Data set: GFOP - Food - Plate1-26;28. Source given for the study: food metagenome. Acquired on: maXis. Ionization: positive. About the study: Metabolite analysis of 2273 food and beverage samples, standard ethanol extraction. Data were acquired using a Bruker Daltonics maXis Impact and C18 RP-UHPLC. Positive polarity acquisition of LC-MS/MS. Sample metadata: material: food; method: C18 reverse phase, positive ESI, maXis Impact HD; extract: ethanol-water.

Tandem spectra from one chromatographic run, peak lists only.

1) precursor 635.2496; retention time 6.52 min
473.198 1.000
635.252 0.399
316.993 0.300
474.201 0.197
298.984 0.140
491.211 0.129
337.210 0.123
475.214 0.069
280.975 0.066
455.182 0.061
319.194 0.052
338.204 0.051
458.112 0.049
190.961 0.047
246.985 0.043
477.198 0.041
299.989 0.040
172.949 0.040

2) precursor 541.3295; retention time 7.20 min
485.264 1.000
104.108 0.522
339.289 0.242
504.346 0.190
146.982 0.154
486.267 0.133
541.329 0.107
184.075 0.100
475.214 0.080
511.791 0.073
340.291 0.054
339.222 0.051
505.348 0.049
105.110 0.044
240.097 0.041
86.097 0.038
512.795 0.036
476.218 0.035
504.275 0.035
212.050 0.030
372.684 0.026
512.297 0.025

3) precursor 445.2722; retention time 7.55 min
155.011 1.000
183.042 0.560
98.985 0.284
443.301 0.118

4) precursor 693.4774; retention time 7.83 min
693.475 1.000
184.074 0.398
353.200 0.045
691.459 0.042
185.077 0.035
596.395 0.016

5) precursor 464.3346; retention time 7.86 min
307.195 1.000
353.201 0.569
325.205 0.389
461.263 0.357
335.192 0.291
308.197 0.219
462.267 0.134
354.201 0.131
148.997 0.122
313.273 0.117
371.211 0.097
289.185 0.090
317.180 0.082
336.191 0.077
337.273 0.072
326.209 0.069
314.280 0.069
353.266 0.061
109.103 0.061
95.087 0.059
163.148 0.057
135.119 0.048

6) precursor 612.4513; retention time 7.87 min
353.202 1.000
307.195 0.470
319.225 0.400
335.190 0.292
371.210 0.235
354.202 0.229
325.205 0.173
308.199 0.099
372.212 0.087
233.228 0.083
295.224 0.072
320.230 0.071
163.148 0.068
109.105 0.066
291.200 0.053
336.193 0.052
137.133 0.047
326.212 0.045
135.117 0.043
289.190 0.041
111.118 0.041
355.214 0.039

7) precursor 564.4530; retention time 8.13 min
347.210 1.000
295.225 0.985
310.226 0.615
329.199 0.581
301.210 0.564
428.334 0.402
259.122 0.278
245.106 0.266
273.138 0.262
283.194 0.242
311.190 0.226
310.728 0.223
428.838 0.215
481.317 0.198
467.302 0.179
319.219 0.157
348.219 0.154
453.291 0.154
302.207 0.148
495.333 0.143
192.120 0.135
509.356 0.128

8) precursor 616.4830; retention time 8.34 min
321.241 1.000
355.217 0.904
540.007 0.527
373.226 0.452
477.988 0.292
309.211 0.286
558.015 0.284
337.208 0.261
327.218 0.226
322.243 0.183
109.100 0.180
356.220 0.170
374.232 0.157
475.996 0.141
393.971 0.122
415.980 0.103
413.979 0.101
235.239 0.093
455.983 0.092
331.957 0.091
495.302 0.091
123.118 0.088

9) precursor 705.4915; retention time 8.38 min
705.489 1.000
184.072 0.327
703.475 0.267
353.226 0.057
409.264 0.048
185.080 0.045
703.401 0.036

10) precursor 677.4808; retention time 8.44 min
677.483 1.000
184.075 0.018

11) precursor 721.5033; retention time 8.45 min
721.505 1.000
719.495 0.160
353.224 0.066
184.072 0.046

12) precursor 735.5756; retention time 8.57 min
379.281 1.000
184.074 0.464
380.286 0.246
269.079 0.058
379.200 0.034
306.279 0.034
376.769 0.033
185.079 0.031

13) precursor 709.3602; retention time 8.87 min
285.076 1.000
707.503 0.226
286.079 0.208
706.506 0.083
277.218 0.029
335.219 0.026

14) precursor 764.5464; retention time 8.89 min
184.074 1.000
764.544 0.150
185.077 0.056
125.001 0.036
664.617 0.028
671.495 0.027
762.521 0.026
138.058 0.026
155.014 0.025

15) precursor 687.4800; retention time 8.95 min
687.482 1.000
685.466 0.340
335.219 0.134
337.235 0.113
391.246 0.099
393.263 0.076
355.287 0.047
684.451 0.037
319.226 0.031
394.263 0.025
351.210 0.024
295.225 0.023
407.237 0.023
336.215 0.022
317.209 0.022
338.247 0.022
333.208 0.021
587.390 0.018
369.259 0.018
337.279 0.017
375.246 0.016
389.233 0.016

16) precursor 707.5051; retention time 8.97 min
707.507 1.000
704.481 0.243
335.220 0.145
705.490 0.133
391.245 0.064
336.227 0.048
339.251 0.025
703.482 0.023
392.249 0.022
395.276 0.016
367.205 0.009
396.281 0.009
393.263 0.007

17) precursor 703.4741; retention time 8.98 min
703.478 1.000
335.220 0.236
391.244 0.092
701.466 0.074
392.251 0.026
700.449 0.025
367.215 0.022
336.227 0.020
339.252 0.015

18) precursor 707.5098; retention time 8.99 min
707.508 1.000
704.479 0.226
705.492 0.202
335.220 0.133
391.249 0.034
336.225 0.030
184.076 0.028
392.250 0.026
339.249 0.020
367.209 0.018

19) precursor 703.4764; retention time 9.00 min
703.475 1.000
335.220 0.209
391.248 0.135
701.474 0.105
603.535 0.050
336.221 0.038
339.287 0.033
353.229 0.029

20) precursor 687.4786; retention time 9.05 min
687.481 1.000
685.466 0.621
335.222 0.097
401.270 0.092
391.247 0.079
375.252 0.035
333.200 0.035
317.205 0.032
355.286 0.031
337.275 0.027
373.238 0.027
306.278 0.027
402.263 0.026
684.452 0.025
393.258 0.024
389.235 0.024
336.230 0.023
277.212 0.022
390.229 0.019
307.286 0.017
337.231 0.017
351.259 0.016

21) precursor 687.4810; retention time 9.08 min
687.482 1.000
685.466 0.477
335.219 0.119
391.247 0.072
277.215 0.043
353.228 0.042
317.211 0.036
347.172 0.032
351.251 0.027
373.235 0.026
375.249 0.026
351.219 0.023
684.442 0.023
337.236 0.022
355.286 0.021
336.225 0.019
295.231 0.018
389.236 0.018
339.274 0.017
393.264 0.017
319.219 0.017
369.268 0.016

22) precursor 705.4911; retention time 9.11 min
705.489 1.000
703.475 0.238
353.231 0.214
409.251 0.070
354.234 0.045
604.545 0.033
410.257 0.029
702.459 0.029

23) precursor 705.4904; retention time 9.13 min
705.491 1.000
703.473 0.362
409.254 0.150
353.225 0.141
524.472 0.064
349.193 0.062
525.484 0.059
702.464 0.055
542.479 0.051

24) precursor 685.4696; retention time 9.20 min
685.470 1.000
683.451 0.310
337.273 0.131
335.220 0.106
353.237 0.104
391.244 0.102
285.075 0.093
229.146 0.080
373.241 0.077
491.376 0.069
317.206 0.064
335.254 0.064
127.112 0.062

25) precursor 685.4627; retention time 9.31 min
685.467 1.000
683.446 0.400
335.222 0.128
391.244 0.123
337.239 0.120
393.264 0.091
333.205 0.073
407.239 0.072
351.210 0.058
373.235 0.052
375.249 0.049
161.133 0.043
389.214 0.043
319.222 0.042

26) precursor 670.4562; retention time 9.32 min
670.453 1.000
353.269 0.225
667.398 0.135
277.216 0.113
279.233 0.109
575.501 0.108
667.454 0.072
354.276 0.053
335.260 0.053
355.281 0.047

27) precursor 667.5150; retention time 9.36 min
279.235 1.000
353.269 0.948
375.249 0.427
354.274 0.384
261.222 0.361
631.498 0.338
335.256 0.315
664.484 0.309
280.235 0.305
319.224 0.284
355.282 0.245
147.119 0.241
665.489 0.230
229.147 0.210
277.217 0.210
99.080 0.193
622.044 0.193
173.115 0.189
243.211 0.174
311.294 0.174
650.507 0.174
371.284 0.170

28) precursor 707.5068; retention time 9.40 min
707.507 1.000
353.230 0.150
409.257 0.076
354.224 0.033
704.473 0.030
383.361 0.027
705.479 0.026

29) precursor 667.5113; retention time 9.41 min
665.496 1.000
409.258 0.181
353.232 0.132
667.503 0.102
353.267 0.074
279.229 0.057
354.235 0.052
261.223 0.050
664.485 0.048
277.213 0.036
410.263 0.034
337.277 0.031
313.273 0.023
631.496 0.021
229.144 0.021
354.272 0.021
113.098 0.020
356.291 0.020
148.995 0.019
109.103 0.018
319.218 0.018
375.250 0.017

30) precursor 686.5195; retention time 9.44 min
262.254 1.000
488.448 0.258
234.224 0.222
506.455 0.180
263.255 0.121
335.219 0.118
489.457 0.096
476.452 0.078
280.260 0.077
250.254 0.071
589.480 0.067
244.229 0.065
507.463 0.063
683.458 0.060
490.458 0.053
668.516 0.050
557.385 0.046
235.221 0.046
317.209 0.045
245.231 0.045
349.198 0.042
281.259 0.041

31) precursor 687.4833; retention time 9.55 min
687.480 1.000
335.219 0.167
685.464 0.117
391.246 0.066
353.231 0.061
333.203 0.052
409.256 0.044
389.231 0.030
336.224 0.029
339.291 0.024
375.251 0.023
351.215 0.018
392.247 0.015
184.073 0.012
349.199 0.012
277.216 0.009
684.450 0.009
319.225 0.008
229.146 0.007
117.090 0.007
351.256 0.007
533.419 0.007

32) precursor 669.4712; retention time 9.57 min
669.473 1.000
317.209 0.149
667.453 0.105
373.235 0.101
355.283 0.083
353.268 0.078
227.128 0.074
667.403 0.067
666.497 0.049
375.251 0.037
397.225 0.036
277.215 0.036
633.505 0.035
189.114 0.033
335.256 0.033
147.119 0.032
666.439 0.032
279.230 0.030
280.238 0.029
109.099 0.028
354.273 0.027
318.206 0.025

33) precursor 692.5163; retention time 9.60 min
689.492 1.000
692.516 0.935
690.501 0.320
393.261 0.099
337.235 0.091
339.248 0.081
688.486 0.071
395.276 0.062
335.221 0.058
260.236 0.054
353.231 0.048
321.241 0.038
375.252 0.035
377.270 0.034
391.244 0.034
595.473 0.033
336.225 0.029
338.236 0.025
354.235 0.024
392.246 0.023
394.268 0.022
340.263 0.018

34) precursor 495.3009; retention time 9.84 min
495.301 1.000
369.335 0.045

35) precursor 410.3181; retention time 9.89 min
151.076 1.000
191.107 0.254
189.091 0.199
152.081 0.119
150.068 0.116
203.109 0.106
206.131 0.080
109.104 0.079
217.123 0.073
205.120 0.066
218.130 0.056
81.072 0.054
410.316 0.047
121.103 0.043
163.076 0.038
163.149 0.038
175.150 0.037
123.117 0.037
165.092 0.036
135.118 0.031
133.099 0.029
137.138 0.029

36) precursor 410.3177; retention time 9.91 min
151.076 1.000
191.106 0.252
189.091 0.170
152.080 0.155
150.069 0.146
205.126 0.098
203.105 0.085
165.089 0.080
81.072 0.079
109.103 0.076
217.121 0.072
192.113 0.070
206.130 0.070
164.086 0.064
137.134 0.055
119.087 0.051
149.135 0.051
201.129 0.046
218.129 0.045

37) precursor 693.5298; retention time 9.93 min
693.526 1.000
597.489 0.833
691.510 0.682
598.491 0.314
690.506 0.168
262.254 0.150
353.229 0.105
523.454 0.105
541.466 0.103
339.254 0.093
261.221 0.089
243.210 0.066
395.277 0.059
516.480 0.059
599.492 0.057
524.459 0.057
321.240 0.054
409.254 0.053
280.264 0.047
542.460 0.043
634.537 0.042
135.117 0.042

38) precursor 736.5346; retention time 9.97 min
736.534 1.000
554.512 0.017
619.471 0.010
285.077 0.010
572.525 0.009
592.505 0.009
282.279 0.008
635.467 0.007
734.030 0.007
184.074 0.006
175.136 0.006
597.485 0.006
574.488 0.006
300.290 0.005
733.532 0.005
636.522 0.005
536.502 0.005
108.086 0.005
482.314 0.005
115.076 0.005

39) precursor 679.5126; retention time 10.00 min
679.513 1.000
340.359 0.149
367.246 0.124
423.273 0.106
677.463 0.047
313.276 0.035
341.360 0.035
368.248 0.031
424.277 0.027
676.549 0.022
555.410 0.019
183.041 0.012
87.046 0.011
556.393 0.011
579.428 0.011
533.408 0.009
509.407 0.009
338.342 0.008
340.285 0.008

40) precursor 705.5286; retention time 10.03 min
705.527 1.000
367.245 0.201
184.073 0.185
423.272 0.095
703.512 0.093
368.249 0.048
339.289 0.033
702.511 0.024
424.281 0.022
250.250 0.016
185.075 0.011
337.273 0.010
293.214 0.010
313.273 0.010
605.474 0.008
577.436 0.008
534.420 0.008
613.477 0.008
421.220 0.006
535.427 0.006

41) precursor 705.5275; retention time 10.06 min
705.530 1.000
184.074 0.173
367.246 0.172
423.273 0.102
703.513 0.075
339.286 0.053
368.253 0.042
355.074 0.029
605.481 0.024
313.277 0.022
702.495 0.022
250.251 0.016
703.415 0.015
424.280 0.015
123.120 0.015
577.442 0.014
268.264 0.014
356.066 0.014
185.077 0.013
223.062 0.012
293.210 0.012
607.490 0.012

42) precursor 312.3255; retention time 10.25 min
312.327 1.000
203.180 0.109
139.987 0.062
116.975 0.046
218.205 0.036

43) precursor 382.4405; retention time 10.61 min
382.441 1.000
328.321 0.065
158.155 0.059
310.312 0.053

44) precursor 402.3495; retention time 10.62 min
137.060 1.000
177.091 0.715
402.349 0.500
138.068 0.384
136.052 0.346
150.068 0.128
178.095 0.092
163.075 0.083
191.108 0.058
149.060 0.042
109.066 0.038
139.071 0.038
149.095 0.036
151.073 0.032
121.066 0.030
108.058 0.030
192.113 0.029
123.045 0.019
107.050 0.016
359.294 0.013
206.130 0.011
125.058 0.011

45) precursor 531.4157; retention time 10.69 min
101.072 1.000
431.352 0.195
167.070 0.173
432.356 0.075
398.360 0.053
102.075 0.047
193.086 0.038
352.357 0.034
151.075 0.031
207.102 0.030
168.074 0.028
262.252 0.025
235.135 0.021
221.119 0.020
177.091 0.019
179.070 0.018
59.064 0.018
165.055 0.017
399.364 0.017
433.354 0.016
165.095 0.013
217.120 0.012

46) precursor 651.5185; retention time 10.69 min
651.518 1.000
339.289 0.483
355.285 0.283
337.273 0.194
619.529 0.145
339.254 0.140
509.461 0.133
263.239 0.122
648.496 0.087
510.463 0.082
253.253 0.079
395.275 0.078
649.495 0.075
637.538 0.069
373.297 0.065
218.128 0.061
340.292 0.059
281.243 0.056
313.275 0.055
155.146 0.054
299.256 0.051
161.132 0.051

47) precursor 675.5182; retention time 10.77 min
675.518 1.000
673.501 0.145
377.269 0.096
672.486 0.092
321.240 0.087
378.270 0.039
654.481 0.026
335.220 0.019
339.251 0.017
322.243 0.015
355.290 0.014
339.294 0.013
391.246 0.012
337.233 0.010
395.278 0.009
333.205 0.009
315.194 0.008
334.202 0.008
535.473 0.007
336.225 0.006
335.178 0.006
261.227 0.006

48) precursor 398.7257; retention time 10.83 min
396.421 1.000
228.233 0.103
200.202 0.061
256.255 0.043
215.959 0.042

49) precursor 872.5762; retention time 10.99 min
872.577 1.000
417.247 0.036
601.521 0.032
200.122 0.032
602.521 0.029
591.370 0.025
649.399 0.025
823.535 0.024
157.125 0.023
870.091 0.022
870.593 0.022
707.459 0.020
475.290 0.019
533.333 0.017
87.047 0.016
203.127 0.014
575.500 0.013

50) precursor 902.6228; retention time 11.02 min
902.624 1.000
601.521 0.065
602.527 0.044
679.457 0.029
447.295 0.024
599.510 0.022
389.239 0.020
737.506 0.019
505.338 0.019
621.429 0.017
563.369 0.016
157.121 0.014
331.217 0.014
244.167 0.014
900.527 0.014

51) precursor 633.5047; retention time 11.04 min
631.494 1.000
633.507 0.903
339.289 0.262
319.224 0.136
337.274 0.115
375.250 0.115
630.476 0.113
601.518 0.081
377.264 0.074
321.244 0.073
340.294 0.059
105.074 0.052
313.277 0.048
109.103 0.042
314.287 0.041
585.535 0.039
374.237 0.038
135.115 0.038
151.113 0.036
263.240 0.035
338.282 0.035
376.248 0.035

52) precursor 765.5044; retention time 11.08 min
639.497 1.000
765.505 0.873
164.008 0.555
637.480 0.530
763.500 0.486
762.505 0.462
621.485 0.432
640.500 0.374
148.998 0.371
599.504 0.358
120.967 0.308
638.489 0.235
719.465 0.212
622.491 0.212
600.506 0.142
720.466 0.134
457.234 0.132
641.508 0.106
439.222 0.096
637.545 0.076
467.251 0.069
263.236 0.062

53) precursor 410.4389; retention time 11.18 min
410.436 1.000
158.155 0.162
186.188 0.123
109.102 0.061
408.413 0.054

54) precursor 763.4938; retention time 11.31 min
637.479 1.000
763.493 0.733
621.485 0.686
639.496 0.658
148.998 0.415
638.486 0.357
164.008 0.340
747.492 0.338
599.504 0.282
622.488 0.232
719.467 0.221
640.499 0.172
120.966 0.167
619.530 0.118
748.497 0.112
720.464 0.102
600.510 0.100
339.288 0.089
457.236 0.078
620.533 0.071
761.474 0.067
655.488 0.066

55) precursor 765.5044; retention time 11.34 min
621.487 1.000
763.496 0.961
637.481 0.953
639.495 0.743
765.503 0.635
747.492 0.585
164.009 0.538
148.999 0.537
622.489 0.479
599.506 0.473
762.503 0.453
638.481 0.395
748.496 0.330
719.458 0.258
640.498 0.241
600.516 0.196
457.234 0.158
120.967 0.152
720.462 0.135
573.492 0.108
641.516 0.102
439.226 0.089

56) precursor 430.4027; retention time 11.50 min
430.405 1.000
165.092 0.110
205.117 0.031
109.100 0.021
219.136 0.020
257.192 0.020
303.233 0.019
167.075 0.018
428.356 0.018
413.403 0.018

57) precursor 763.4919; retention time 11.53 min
637.481 1.000
763.491 0.876
621.486 0.773
164.009 0.524
747.491 0.520
638.483 0.461
148.997 0.414
639.494 0.343
599.506 0.328
622.492 0.244
748.497 0.203
719.462 0.162
120.967 0.151
600.506 0.141
720.465 0.118
749.502 0.072
337.270 0.067
623.493 0.066
601.515 0.059
640.501 0.058
573.495 0.055
457.243 0.048

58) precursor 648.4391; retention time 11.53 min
648.442 1.000
467.313 0.027
645.528 0.026

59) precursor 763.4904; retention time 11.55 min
637.480 1.000
763.495 0.762
638.483 0.500
621.484 0.476
148.997 0.427
747.494 0.365
164.009 0.315
639.494 0.310
599.504 0.303
622.489 0.212
719.465 0.177
120.966 0.131
748.497 0.107
600.499 0.102
640.492 0.090
483.247 0.079
720.470 0.052
615.492 0.052
623.490 0.047
439.217 0.045
465.235 0.039
749.500 0.037

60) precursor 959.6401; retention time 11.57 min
959.641 1.000
186.118 0.054
707.457 0.054
765.495 0.049

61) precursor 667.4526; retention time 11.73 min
667.450 1.000
665.534 0.085
651.767 0.029

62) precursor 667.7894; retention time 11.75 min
667.790 1.000
87.047 0.027
510.565 0.027
438.284 0.026
665.535 0.025
651.757 0.023
547.473 0.023

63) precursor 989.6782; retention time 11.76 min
989.680 1.000
87.045 0.069
200.122 0.033
